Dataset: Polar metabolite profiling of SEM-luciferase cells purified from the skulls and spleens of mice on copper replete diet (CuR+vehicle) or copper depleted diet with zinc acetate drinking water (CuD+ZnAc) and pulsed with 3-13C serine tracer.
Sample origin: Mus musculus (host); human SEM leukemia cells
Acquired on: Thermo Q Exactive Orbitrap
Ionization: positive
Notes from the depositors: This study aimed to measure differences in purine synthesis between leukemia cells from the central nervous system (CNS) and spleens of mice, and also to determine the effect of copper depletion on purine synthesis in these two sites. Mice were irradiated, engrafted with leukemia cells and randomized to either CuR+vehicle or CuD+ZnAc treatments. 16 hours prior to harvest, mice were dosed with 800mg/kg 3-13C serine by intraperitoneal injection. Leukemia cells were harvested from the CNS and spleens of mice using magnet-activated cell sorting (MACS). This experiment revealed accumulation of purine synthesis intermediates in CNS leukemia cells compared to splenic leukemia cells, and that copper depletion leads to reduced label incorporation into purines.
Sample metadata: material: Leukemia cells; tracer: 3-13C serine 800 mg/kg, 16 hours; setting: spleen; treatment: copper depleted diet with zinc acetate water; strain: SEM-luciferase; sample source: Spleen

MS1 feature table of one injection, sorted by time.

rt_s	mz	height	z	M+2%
867	186.943	5.5e4	-	-
867	710.188	5.4e4	-	-
867	193.121	5.3e4	-	-
867	299.247	4.6e4	-	-
868	461.181	6.5e4	-	-
868	174.112	5.6e4	-	-
870	229.175	5.6e4	-	-
871	343.243	6.2e4	-	-
871	160.133	4.5e4	-	-
872	120.090	7.0e4	-	-
873	397.376	6.7e4	-	-
873	288.218	6.3e4	-	-
874	284.212	6.5e4	-	-
874	240.155	5.8e4	-	-
874	169.133	5.7e4	-	-
874	322.896	5.4e4	-	-
875	243.053	5.2e4	-	-
877	413.984	6.7e4	-	-
877	520.299	4.8e4	-	-
878	142.049	5.1e4	-	-
878	170.153	4.9e4	-	-
878	291.034	4.9e4	-	-
879	165.113	6.3e4	-	-
879	309.215	6.1e4	-	-
879	137.070	5.5e4	-	-
880	252.153	5.7e4	-	-
880	169.085	5.4e4	-	-
880	196.005	4.5e4	-	-
881	189.195	6.3e4	-	-
881	182.117	5.6e4	-	-
881	123.091	5.4e4	-	-
881	258.199	5.1e4	-	-
881	199.169	4.9e4	-	-
882	254.205	5.5e4	-	-
882	297.231	5.3e4	-	-
882	115.086	5.0e4	-	-
886	145.133	6.4e4	-	-
887	189.134	1.8e5	-	-
887	284.212	4.7e4	-	-
887	183.101	4.6e4	-	-
